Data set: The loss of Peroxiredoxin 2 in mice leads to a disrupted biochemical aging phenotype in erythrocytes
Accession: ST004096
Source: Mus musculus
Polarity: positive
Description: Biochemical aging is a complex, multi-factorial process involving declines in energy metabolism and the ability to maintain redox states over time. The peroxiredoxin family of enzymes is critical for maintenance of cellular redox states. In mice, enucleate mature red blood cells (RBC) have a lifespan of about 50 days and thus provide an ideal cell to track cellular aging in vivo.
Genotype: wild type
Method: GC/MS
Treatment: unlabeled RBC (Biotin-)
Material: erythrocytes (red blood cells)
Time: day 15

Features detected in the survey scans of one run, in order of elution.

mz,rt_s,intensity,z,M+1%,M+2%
192.3,794,8.3e4,-,-,-
312.4,794,6.8e4,-,-,-
205.6,794,7.2e4,-,-,-
76.2,794,7.0e4,-,-,-
267.2,794,6.6e4,-,-,-
146.3,795,9.3e4,-,-,-
132.7,795,8.2e4,-,-,-
299.2,795,1.3e5,-,-,-
280.5,795,9.9e4,-,-,-
355.2,795,9.9e4,-,-,-
206.2,795,9.5e4,-,-,-
221.1,795,8.0e4,-,-,-
429.2,795,6.8e4,-,-,-
77.0,796,9.8e4,-,-,-
55.0,796,6.7e4,-,-,-
67.1,796,6.2e4,-,-,-
95.0,797,6.0e4,-,-,-
133.3,798,7.0e4,-,-,-
298.9,798,6.8e4,-,-,-
265.1,798,6.2e4,-,-,-
148.1,798,6.7e4,-,-,-
72.1,799,1.0e5,-,-,-
190.7,799,8.1e4,-,-,-
209.1,799,1.5e5,-,-,-
117.0,799,7.5e4,-,-,-
283.1,799,6.8e4,-,-,-
149.2,799,6.4e4,-,-,-
135.2,800,6.5e4,-,-,-
129.1,800,7.2e4,-,-,-
149.0,800,8.2e4,-,-,-
267.1,801,6.8e4,-,-,-
146.5,801,1.1e5,-,-,-
193.1,801,9.0e4,-,-,-
273.3,802,1.4e5,-,-,-
55.1,802,8.7e4,-,-,-
100.2,802,7.6e4,-,-,-
72.4,802,1.4e5,-,-,-
274.2,802,7.9e4,1,19,-
346.1,802,1.2e5,-,-,-
59.1,802,8.5e4,-,-,-
131.8,802,7.6e4,-,-,-
156.0,802,6.6e4,-,-,-
132.3,802,6.6e4,-,-,-
57.2,802,6.0e4,-,-,-
131.1,802,7.8e4,-,-,-
192.7,802,7.3e4,-,-,-
107.1,802,6.4e4,-,-,-
132.9,803,9.7e4,-,-,-
148.1,803,8.9e4,-,-,-
127.9,803,6.0e4,-,-,-
325.1,803,8.0e4,-,-,-
149.2,803,6.8e4,-,-,-
96.1,804,1.2e5,-,-,-
280.6,804,1.1e5,-,-,-
206.2,804,1.4e5,-,-,-
205.3,804,8.4e4,-,-,-
72.1,804,7.9e4,-,-,-
72.6,805,2.3e5,-,-,-
205.3,806,6.9e4,-,-,-
355.1,806,6.4e4,-,-,-
314.9,806,6.0e4,-,-,-
191.1,806,1.2e5,-,-,-
119.0,806,7.3e4,-,-,-
205.8,808,9.0e4,-,-,-
95.2,808,8.8e4,-,-,-
282.2,808,9.1e4,-,-,-
66.1,808,7.8e4,-,-,-
93.1,808,6.8e4,-,-,-
71.1,808,6.2e4,-,-,-
132.9,808,1.6e5,-,-,-
221.2,808,9.1e4,-,-,-
211.2,808,6.2e4,-,-,-
96.1,808,9.5e4,-,-,-
265.2,808,6.5e4,-,-,-
74.1,809,1.4e5,-,-,-
340.9,809,1.3e5,-,-,-
131.2,810,6.9e4,-,-,-
192.6,810,6.6e4,-,-,-
145.4,810,7.5e4,-,-,-
146.6,811,1.8e5,-,-,-
190.8,811,1.3e5,-,-,-
267.1,811,8.3e4,-,-,-
327.2,811,6.6e4,-,-,-
148.1,812,7.6e4,-,-,-
325.0,812,6.3e4,-,-,-
76.9,812,6.2e4,-,-,-
135.2,813,9.4e4,-,-,-
96.2,813,6.8e4,-,-,-
129.2,813,6.2e4,-,-,-
341.0,814,1.4e5,-,-,-
59.1,814,6.5e4,-,-,-
193.1,814,9.3e4,-,-,-
133.1,814,7.6e4,-,-,-
119.1,815,6.0e4,-,-,-
221.1,815,9.4e4,-,-,-
71.5,815,6.9e4,-,-,-
146.6,816,1.3e5,-,-,-
355.2,816,8.9e4,-,-,-
283.1,816,8.1e4,1,29,-
131.2,816,6.1e4,-,-,-
206.1,816,9.2e4,-,-,-
204.2,816,6.3e4,-,-,-
203.2,817,1.8e5,-,-,-
148.1,817,8.0e4,-,-,-
55.2,817,6.4e4,-,-,-
149.1,817,7.9e4,-,-,-
146.2,817,7.6e4,-,-,-
133.1,817,1.2e5,-,-,-
129.0,818,6.1e4,-,-,-
327.1,818,6.4e4,-,-,-
343.1,818,7.7e4,-,-,-
204.7,818,6.0e4,-,-,-
191.4,819,6.6e4,-,-,-
72.5,819,1.8e5,-,-,-
324.9,819,6.6e4,-,-,-
132.1,820,6.1e4,-,-,-
342.1,820,6.0e4,-,-,-
205.1,820,7.5e4,-,-,-
206.1,820,9.7e4,-,-,-
149.1,820,6.3e4,-,-,-
117.1,821,7.3e4,-,-,-
204.7,821,6.7e4,-,-,-
206.5,821,2.0e5,-,-,-
267.1,821,1.0e5,-,-,-
315.1,821,6.3e4,-,-,-
192.2,822,6.6e4,-,-,-
190.7,822,9.0e4,-,-,-
146.3,822,6.8e4,-,-,-
132.7,823,8.6e4,-,-,-
77.3,823,7.6e4,-,-,-
283.1,823,7.3e4,-,-,-
205.8,824,8.3e4,-,-,-
148.1,824,8.6e4,-,-,-
149.1,824,6.8e4,-,-,-
95.1,824,6.3e4,-,-,-
205.2,825,6.4e4,-,-,-
206.2,825,1.2e5,-,-,-
355.2,825,7.2e4,-,-,-
429.0,825,7.2e4,-,-,-
340.4,826,7.1e4,-,-,-
341.1,826,1.4e5,-,-,-
72.4,827,1.2e5,-,-,-
96.9,827,9.6e4,-,-,-
71.9,827,6.1e4,-,-,-
77.0,828,7.6e4,-,-,-
204.0,828,6.2e4,-,-,-
265.2,828,6.2e4,-,-,-
219.0,828,6.2e4,-,-,-
135.1,828,6.0e4,-,-,-
59.1,829,6.9e4,-,-,-
117.0,829,6.9e4,-,-,-
206.3,830,1.4e5,-,-,-
118.7,830,6.1e4,-,-,-
93.0,831,7.1e4,-,-,-
343.0,831,6.3e4,-,-,-
146.4,831,1.1e5,-,-,-
131.2,831,1.0e5,-,-,-
132.4,831,8.0e4,-,-,-
69.1,831,7.7e4,-,-,-
144.3,831,6.7e4,-,-,-
57.2,831,6.1e4,-,-,-
116.1,831,6.0e4,-,-,-
130.8,831,1.1e5,-,-,-
55.1,831,8.1e4,-,-,-
280.9,831,2.5e5,-,-,-
72.2,831,1.2e5,-,-,-
414.8,831,8.2e4,-,-,-
75.9,832,6.1e4,-,-,-
76.9,832,7.8e4,-,-,-
211.2,832,7.2e4,-,-,-
342.0,833,8.1e4,-,-,-
177.0,833,7.9e4,-,-,-
415.2,833,7.3e4,-,-,-
192.0,833,6.4e4,-,-,-
327.1,834,7.5e4,-,-,-
146.3,834,9.3e4,-,-,-
221.2,834,1.2e5,-,-,-
429.1,834,1.1e5,1,34,-
204.8,834,8.3e4,-,-,-
67.0,834,6.2e4,-,-,-
327.3,835,6.4e4,-,-,-
191.0,835,1.8e5,-,-,-
205.8,836,7.2e4,-,-,-
283.2,836,1.0e5,-,-,-
149.1,836,6.1e4,-,-,-
299.1,836,1.3e5,-,-,-
355.2,837,8.3e4,-,-,-
95.4,837,8.2e4,-,-,-
265.3,837,8.2e4,-,-,-
135.2,838,7.0e4,-,-,-
325.8,838,6.3e4,-,-,-
72.0,839,7.6e4,-,-,-
145.7,839,7.3e4,-,-,-
75.5,839,6.1e4,-,-,-
206.3,839,2.4e5,-,-,-
132.4,839,9.7e4,-,-,-
192.1,839,9.6e4,-,-,-
282.4,840,7.2e4,-,-,-
81.2,840,7.0e4,-,-,-
75.1,840,2.3e5,-,-,-
280.6,840,1.5e5,-,-,-
190.7,840,9.6e4,-,-,-
430.3,840,8.4e4,-,-,-
342.8,840,6.7e4,-,-,-
193.1,840,1.2e5,-,-,-
129.2,840,8.6e4,-,-,-
191.4,841,6.2e4,-,-,-
205.5,841,1.1e5,-,-,-
133.1,841,1.6e5,-,-,-
340.4,841,6.7e4,-,-,-
132.7,842,8.7e4,-,-,-
149.3,842,6.8e4,-,-,-
55.0,843,6.8e4,-,-,-
280.2,843,6.1e4,-,-,-
72.5,843,1.6e5,-,-,-
96.0,843,1.4e5,-,-,-
283.2,843,1.4e5,-,-,-
148.9,844,7.1e4,-,-,-
211.2,844,6.3e4,-,-,-
205.8,844,1.1e5,-,-,-
264.9,844,9.2e4,-,-,-
145.1,844,6.0e4,-,-,-
205.2,845,8.5e4,-,-,-
95.0,845,7.7e4,-,-,-
119.1,845,6.5e4,-,-,-
285.1,845,6.5e4,-,-,-
55.1,845,7.2e4,-,-,-
77.1,845,6.4e4,-,-,-
131.1,846,7.7e4,-,-,-
134.9,846,6.3e4,-,-,-
96.9,846,8.8e4,-,-,-
125.1,846,6.5e4,-,-,-
146.7,846,1.6e5,-,-,-
343.1,846,1.0e5,-,-,-
356.1,847,6.6e4,-,-,-
177.1,847,6.4e4,-,-,-
250.9,847,6.2e4,-,-,-
269.1,847,6.7e4,-,-,-
210.2,848,6.9e4,-,-,-
264.6,848,6.0e4,-,-,-
221.4,849,1.1e5,-,-,-
133.4,849,8.9e4,-,-,-
415.1,849,6.3e4,-,-,-
59.1,849,6.2e4,-,-,-
148.1,849,1.0e5,-,-,-
429.2,850,7.4e4,-,-,-
431.0,850,7.3e4,-,-,-
95.1,850,6.9e4,-,-,-
295.2,850,6.4e4,-,-,-
132.2,850,6.2e4,-,-,-
102.9,850,6.2e4,-,-,-
265.1,850,1.1e5,-,-,-
190.1,850,7.1e4,-,-,-
145.8,850,6.2e4,-,-,-
206.2,851,2.2e5,-,-,-
131.0,851,8.0e4,-,-,-
117.2,851,7.1e4,-,-,-
221.1,851,1.4e5,-,-,-
313.2,851,6.6e4,1,30,-
145.2,851,7.2e4,-,-,-
191.1,851,1.9e5,-,-,-
267.1,851,1.8e5,-,-,-
129.1,852,8.4e4,-,-,-
192.6,852,1.3e5,-,-,-
280.5,852,7.9e4,-,-,-
341.1,852,2.6e5,-,-,-
95.9,852,1.3e5,-,-,-
190.5,852,7.4e4,-,-,-
343.1,853,8.1e4,-,-,-
76.8,853,6.7e4,-,-,-
205.4,853,1.4e5,-,-,-
176.7,853,7.9e4,-,-,-
280.2,854,1.1e5,-,-,-
267.1,854,1.5e5,-,-,-
356.2,854,6.8e4,-,-,-
284.1,855,6.7e4,-,-,-
204.3,855,7.6e4,-,-,-
148.4,855,8.7e4,-,-,-
249.0,855,7.7e4,-,-,-
72.3,855,2.4e5,-,-,-
177.1,856,9.7e4,-,-,-
190.7,856,1.4e5,-,-,-
95.2,856,7.0e4,-,-,-
132.1,856,6.6e4,-,-,-
340.4,857,9.4e4,-,-,-
415.1,857,9.0e4,-,-,-
132.7,857,1.3e5,-,-,-
59.2,857,6.5e4,-,-,-
299.3,857,1.0e5,-,-,-
135.0,857,6.3e4,-,-,-
221.2,858,1.4e5,-,-,-
204.3,858,7.5e4,-,-,-
177.1,858,9.1e4,-,-,-
203.6,858,6.2e4,-,-,-
249.3,858,7.4e4,-,-,-
299.2,858,1.0e5,-,-,-
193.4,858,8.0e4,-,-,-
162.8,858,6.2e4,-,-,-
145.2,859,7.2e4,-,-,-
205.9,859,1.9e5,-,-,-
77.0,859,7.4e4,-,-,-
280.5,859,1.4e5,-,-,-
265.1,859,8.2e4,-,-,-
117.0,859,7.7e4,-,-,-
128.8,859,7.1e4,-,-,-
146.7,860,2.4e5,-,-,-
210.2,860,6.5e4,-,-,-
279.4,860,6.9e4,-,-,-
251.2,860,7.2e4,-,-,-
190.4,861,9.9e4,-,-,-
266.7,861,7.5e4,-,-,-
205.0,861,1.1e5,-,-,-
93.2,861,6.0e4,-,-,-
103.1,861,6.3e4,-,-,-
149.1,861,1.0e5,-,-,-
78.1,862,7.7e4,-,-,-
342.1,862,1.5e5,-,-,-
97.2,862,7.1e4,-,-,-
253.1,862,7.7e4,-,-,-
221.0,863,1.5e5,-,-,-
117.0,863,9.1e4,-,-,-
249.2,863,6.7e4,-,-,-
313.2,863,6.4e4,-,-,-
103.0,863,6.1e4,-,-,-
92.9,863,6.1e4,-,-,-
131.0,864,6.5e4,-,-,-
133.0,864,2.6e5,-,-,-
315.0,864,7.6e4,-,-,-
145.0,864,7.2e4,-,-,-
354.4,864,7.2e4,-,-,-
415.2,864,6.5e4,-,-,-
249.1,864,8.5e4,-,-,-
325.0,864,1.7e5,-,-,-
192.2,864,1.3e5,-,-,-
145.5,864,6.3e4,-,-,-
57.0,864,5.9e4,-,-,-
268.2,865,7.0e4,-,-,-
339.5,865,6.1e4,-,-,-
326.2,865,8.4e4,-,-,-
131.1,865,7.3e4,-,-,-
279.2,866,8.1e4,-,-,-
96.5,866,1.1e5,-,-,-
203.7,866,7.8e4,-,-,-
339.9,866,6.2e4,-,-,-
415.0,866,9.8e4,-,-,-
327.2,866,1.0e5,-,-,-
135.0,866,7.5e4,-,-,-
119.1,866,7.4e4,-,-,-
253.1,866,6.2e4,-,-,-
204.4,867,8.3e4,-,-,-
356.1,867,6.7e4,-,-,-
163.0,867,6.0e4,-,-,-
325.0,867,1.4e5,-,-,-
132.2,867,8.2e4,-,-,-
223.1,867,6.2e4,-,-,-
428.8,868,1.0e5,-,-,-
177.3,868,7.8e4,-,-,-
205.9,868,1.1e5,-,-,-
401.2,868,6.2e4,-,-,-
146.5,868,1.2e5,-,-,-
130.6,868,6.5e4,-,-,-
103.2,868,6.2e4,-,-,-
146.1,869,6.6e4,-,-,-
204.8,869,6.7e4,-,-,-
190.1,869,6.0e4,-,-,-
343.1,869,1.2e5,-,-,-
202.6,869,6.0e4,-,-,-
355.1,869,1.4e5,-,-,-
205.6,869,1.1e5,-,-,-
132.8,870,1.3e5,-,-,-
356.1,870,7.0e4,-,-,-
71.9,870,9.1e4,-,-,-
430.1,870,7.5e4,-,-,-
66.2,870,7.2e4,-,-,-
129.0,870,7.4e4,-,-,-
431.2,871,8.0e4,1,19,18
295.2,871,7.1e4,-,-,-
251.1,871,6.4e4,-,-,-
95.1,871,9.1e4,-,-,-
249.0,871,8.7e4,-,-,-
119.1,871,7.1e4,-,-,-
253.1,871,6.3e4,-,-,-
146.5,871,1.2e5,-,-,-
134.0,871,8.8e4,-,-,-
161.1,871,6.0e4,-,-,-
59.2,872,8.4e4,-,-,-
205.2,872,1.1e5,-,-,-
71.6,872,8.1e4,-,-,-
266.2,873,7.7e4,-,-,-
204.4,873,7.5e4,-,-,-
280.6,873,2.1e5,-,-,-
205.8,873,1.5e5,-,-,-
428.8,873,1.1e5,-,-,-
161.0,873,6.1e4,-,-,-
146.0,873,7.7e4,-,-,-
266.1,874,7.0e4,-,-,-
401.1,874,7.0e4,-,-,-
77.2,874,7.0e4,-,-,-
95.1,874,1.1e5,-,-,-
354.8,874,9.1e4,-,-,-
